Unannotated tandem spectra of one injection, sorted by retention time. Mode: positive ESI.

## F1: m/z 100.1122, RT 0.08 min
strong (>30%): 55.054 83.083
weak (<5%): 53.039 58.064

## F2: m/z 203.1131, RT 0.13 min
strong (>30%): 82.995 101.004 143.048
medium (5-30%): 101.946 102.088 102.123 128.947 143.012 161.088 161.958
weak (<5%): 60.043 95.085 110.999 119.009 123.075 129.070 173.100 185.088 186.114

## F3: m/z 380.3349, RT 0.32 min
strong (>30%): 102.124 195.113 279.080 363.295
medium (5-30%): 88.109 89.057 133.079 177.104 214.944 251.031 259.930 264.258 283.160 297.139 320.148 345.126 363.104 363.155
weak (<5%): 84.076 127.079 204.086 225.151 279.127 300.184 338.189 345.155

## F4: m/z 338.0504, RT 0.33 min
strong (>30%): 177.043 179.041
medium (5-30%): 71.038 88.064 124.042 194.070 230.042 232.044 285.048 338.051
weak (<5%): 73.035 90.062 105.091 126.035 143.060 196.065 266.170 278.174 283.045

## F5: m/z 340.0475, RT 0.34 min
strong (>30%): 177.043 179.040 181.037
medium (5-30%): 71.039 80.951 88.065 90.061 105.094 112.890 142.939 164.070 175.999 176.034 176.066 196.867 198.051 224.030 232.047 285.045 287.042 299.171 323.113
weak (<5%): 73.036 196.068 254.825 322.138 323.091 323.178

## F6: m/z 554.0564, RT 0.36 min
strong (>30%): 112.896 114.892 136.938 191.981 192.034 193.999 210.003 226.023 226.103 270.826 276.900 278.900 291.957 292.874 294.872 300.949 358.005 373.973 374.009 389.986 390.022 390.111 397.933 471.875
medium (5-30%): 208.016 455.982 518.227 554.050

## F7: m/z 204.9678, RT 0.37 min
strong (>30%): 118.061 122.959 146.053 188.062
medium (5-30%): 115.051 122.921 130.058 132.076 142.059 143.063 144.073 159.084 170.053
weak (<5%): 85.023 91.052 116.057 117.050 117.063 127.048 136.935 143.073 145.096

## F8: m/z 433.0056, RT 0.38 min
strong (>30%): 112.896 136.939 138.938 186.994 234.915 236.914 268.997 292.876 334.891 433.001
medium (5-30%): 104.992 268.830 276.901 332.896 351.009
weak (<5%): 252.853 300.950 350.978 351.030 351.101

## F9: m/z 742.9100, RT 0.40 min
strong (>30%): 300.945 316.918 480.925 562.926 578.899 742.905
medium (5-30%): 136.940 218.942 234.916 284.970 382.947 398.921 464.950 546.954 644.930 660.901
weak (<5%): 202.970 292.876 332.890 366.967 414.900 448.807 448.976 464.785 496.896 546.789 562.763 644.759

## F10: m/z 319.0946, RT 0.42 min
strong (>30%): 136.940 138.938 220.942 319.095
medium (5-30%): 218.943 236.915 274.912
weak (<5%): 94.930 160.901 176.875 176.932 234.917

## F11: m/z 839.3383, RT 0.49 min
strong (>30%): 425.135 453.166
medium (5-30%): 839.337

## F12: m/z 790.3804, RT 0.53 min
strong (>30%): 387.179 404.205
medium (5-30%): 105.070 267.122 790.377
weak (<5%): 121.065 281.101 453.161 454.177

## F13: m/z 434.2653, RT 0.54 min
strong (>30%): 119.086 120.089 417.217
medium (5-30%): 121.093 135.081 136.084 137.087 282.141 283.145
weak (<5%): 107.086 108.090 281.138 399.208 416.214

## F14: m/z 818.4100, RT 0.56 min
strong (>30%): 415.210 432.237
medium (5-30%): 119.086 281.137 387.180 404.205 818.406
weak (<5%): 135.081 267.123

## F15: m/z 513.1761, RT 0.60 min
strong (>30%): 513.178
medium (5-30%): 99.093 453.159
weak (<5%): 58.068 98.977 124.991 185.010 215.035 229.055 233.048 235.064 259.065 275.060 277.073 289.066 319.083 327.188 328.206 379.108 415.203 415.215 416.212 437.188 455.162

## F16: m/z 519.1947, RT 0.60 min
strong (>30%): 437.192
medium (5-30%): 519.190
weak (<5%): 453.158 459.173

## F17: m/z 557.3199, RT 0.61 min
strong (>30%): 143.118 497.197 557.324
medium (5-30%): 143.153 229.052 363.130 540.410
weak (<5%): 142.135 426.132 475.156

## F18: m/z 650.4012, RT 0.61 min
strong (>30%): 219.176 650.404
medium (5-30%): 415.216 432.251 437.194 453.162 454.176
weak (<5%): 119.083 235.077 235.176 236.128 236.140 236.167 236.188 281.135 295.115 397.200 438.179 438.197 455.169

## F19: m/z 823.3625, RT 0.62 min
strong (>30%): 437.192 823.371
medium (5-30%): 409.160
weak (<5%): 453.166 726.441

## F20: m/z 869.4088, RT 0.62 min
strong (>30%): 453.166 454.171 455.167

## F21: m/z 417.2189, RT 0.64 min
strong (>30%): 119.086 120.089 417.215
medium (5-30%): 121.092 135.080
weak (<5%): 91.055 107.085 117.070 136.084 137.086 282.142 283.143

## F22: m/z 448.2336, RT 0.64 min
strong (>30%): 133.065 297.131 431.205
medium (5-30%): 135.080 151.074 279.121 431.311 448.231
weak (<5%): 105.071 119.085 129.054 239.141 281.137 296.195 309.141 388.198 395.291 413.192 413.308

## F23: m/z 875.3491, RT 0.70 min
strong (>30%): 875.356
medium (5-30%): 415.212 416.216 460.268 461.273
weak (<5%): 119.087 281.137 432.239 437.192 443.201 444.213 453.167 460.168 461.197 461.346 741.270 839.344

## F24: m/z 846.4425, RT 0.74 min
strong (>30%): 415.209 432.237
medium (5-30%): 119.086 281.138 846.437
weak (<5%): 135.081 295.117 397.200

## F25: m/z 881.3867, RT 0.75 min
strong (>30%): 467.181
medium (5-30%): 453.165 881.380
weak (<5%): 437.190

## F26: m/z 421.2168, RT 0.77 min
strong (>30%): 421.218
medium (5-30%): 153.073 287.143 338.967
weak (<5%): 132.142 133.062 141.090 185.090 198.963 213.119 243.120 256.994 262.980 338.955 341.261

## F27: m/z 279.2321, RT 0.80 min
strong (>30%): 98.977 159.032
medium (5-30%): 149.023 158.996 201.047 219.054 219.088 279.232
weak (<5%): 54.988 173.050 177.045 205.087 219.016

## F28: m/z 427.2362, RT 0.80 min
strong (>30%): 427.234
medium (5-30%): 59.063 410.313
weak (<5%): 88.116 100.114 133.066 133.083 133.094 177.112 262.986 284.181 307.035 323.027 340.204 344.974 344.989 369.202 409.336 410.341 418.790

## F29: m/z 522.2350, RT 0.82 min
strong (>30%): 393.085 449.146
medium (5-30%): 260.991 337.022 505.217 522.237
weak (<5%): 385.160 437.193 460.176 466.171

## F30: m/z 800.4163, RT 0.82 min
strong (>30%): 369.181 415.210 800.409
medium (5-30%): 119.085 281.137 313.118 386.208 432.238
weak (<5%): 135.080 219.099 397.202 783.387

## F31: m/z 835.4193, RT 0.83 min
strong (>30%): 421.216 437.192
weak (<5%): 287.149 421.164

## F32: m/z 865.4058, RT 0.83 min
strong (>30%): 451.208 453.167 865.406
medium (5-30%): 437.193 451.153
weak (<5%): 433.177 434.177 450.216 467.180

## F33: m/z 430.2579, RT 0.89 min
strong (>30%): 88.113 133.065 251.129 430.257
medium (5-30%): 279.123 385.202 413.197
weak (<5%): 83.050 102.129 105.070 119.084 370.187 394.273 395.188 413.351

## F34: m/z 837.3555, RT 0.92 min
strong (>30%): 423.158 453.168 837.358
medium (5-30%): 421.199 437.194 438.192 495.216 820.567
weak (<5%): 407.186 422.201 423.219 495.168 680.409 806.482

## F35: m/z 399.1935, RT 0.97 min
strong (>30%): 119.086 338.966 343.129 399.194
medium (5-30%): 175.011 227.046 235.145 256.961 283.117 287.067 299.163 342.053
weak (<5%): 83.048 88.113 100.112 120.091 133.067 133.101 142.083 157.101 175.061 180.977 199.073 220.125 265.139 279.124 321.207 339.215

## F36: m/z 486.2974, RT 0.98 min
strong (>30%): 486.293
medium (5-30%): 88.114
weak (<5%): 83.088 100.113 101.109 102.129 119.087 133.083 173.129 305.184 329.207 433.355 451.324 469.173 469.361

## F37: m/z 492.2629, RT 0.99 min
strong (>30%): 88.113 492.257
medium (5-30%): 184.076 307.111 363.171 419.221 474.305 475.228 475.292
weak (<5%): 59.062 86.098 100.116 102.129 104.108 119.086 251.035 251.053 279.116 363.193 419.240 432.248 433.175 433.216 439.314 474.282 475.246 475.320 475.451

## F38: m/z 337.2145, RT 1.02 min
strong (>30%): 337.214
medium (5-30%): 59.063 133.064 187.112
weak (<5%): 119.085 131.082 144.096 157.097 159.118 172.874 201.044 216.949 216.996 217.027 222.162 236.140 254.124 254.137 254.150 276.941 276.995 277.102 277.198 278.160 279.091 279.103 319.228 319.254

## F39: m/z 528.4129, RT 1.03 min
strong (>30%): 528.409
medium (5-30%): 133.085 371.223 511.382
weak (<5%): 88.114 89.061 100.110 141.164 177.112 221.137 273.241 283.170 309.188 327.199 353.217 429.232 526.715

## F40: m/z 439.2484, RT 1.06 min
strong (>30%): 119.084 261.111
medium (5-30%): 59.065 88.113 111.044 177.108 199.104 214.950 239.151 240.150 256.878 256.964 261.041 263.133 289.205 301.233 305.122 318.983 368.311 379.045 379.111 379.216 386.296 421.316 422.363
weak (<5%): 89.058 101.107 253.203

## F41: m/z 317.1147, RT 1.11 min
strong (>30%): 317.114
medium (5-30%): 256.966 282.251
weak (<5%): 98.977 109.099 123.115 164.147 196.918 196.954 214.956 215.103 246.231 256.262 264.242 281.245 300.255

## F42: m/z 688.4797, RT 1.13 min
strong (>30%): 274.272
medium (5-30%): 606.294 688.469
weak (<5%): 503.298 531.234 542.318 585.194 590.309 653.303 671.496

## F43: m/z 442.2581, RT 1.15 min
strong (>30%): 397.199 442.257
medium (5-30%): 119.086 133.066 207.104 263.127 425.339
weak (<5%): 88.114 135.084 145.095 171.118 389.304

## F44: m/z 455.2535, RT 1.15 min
strong (>30%): 59.063 455.253
weak (<5%): 88.113 119.083 263.019 395.090 395.175 395.219 438.340

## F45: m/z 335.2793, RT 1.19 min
strong (>30%): 57.079 89.060 133.087 149.023 177.115 195.124 195.140 256.963
medium (5-30%): 195.116 293.156

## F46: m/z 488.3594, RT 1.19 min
strong (>30%): 471.329 488.356
medium (5-30%): 119.086 133.064 133.084 165.092 231.100 233.190 249.113 277.213 359.207 391.341 408.368 415.209 471.272
weak (<5%): 89.061 121.063 135.080 177.111 177.124 277.105 281.130 291.158 309.168 315.172 337.163 425.239 429.270

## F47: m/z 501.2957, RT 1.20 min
strong (>30%): 501.295
medium (5-30%): 59.062 419.184
weak (<5%): 133.077 184.078 441.294 456.299 458.225

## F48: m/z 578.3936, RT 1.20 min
strong (>30%): 520.337
medium (5-30%): 184.072 502.327 578.390

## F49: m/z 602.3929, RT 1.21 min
strong (>30%): 544.338
medium (5-30%): 184.073 526.328 602.389
weak (<5%): 104.107

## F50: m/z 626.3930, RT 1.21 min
strong (>30%): 568.337
medium (5-30%): 184.072 550.327 626.386
weak (<5%): 104.107

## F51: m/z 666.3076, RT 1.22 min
strong (>30%): 666.303
medium (5-30%): 367.191 503.178 550.254 606.283
weak (<5%): 104.108 184.073 208.008 296.055 367.222 487.187 501.171 507.225 520.334 547.208 550.277 551.323 566.312 567.463 584.300 584.463 604.279

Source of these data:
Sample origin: Rattus norvegicus
Strain: high responder to training (HRT)
Treatment: untrained control
Time: 106 week of age
Sex: Female
Material: plasma
Method: RP LC-QTOF
Study: Metabolomics Workbench ST000759 - GNPS - Age and exercise effect on metabolomics in rats
Tags: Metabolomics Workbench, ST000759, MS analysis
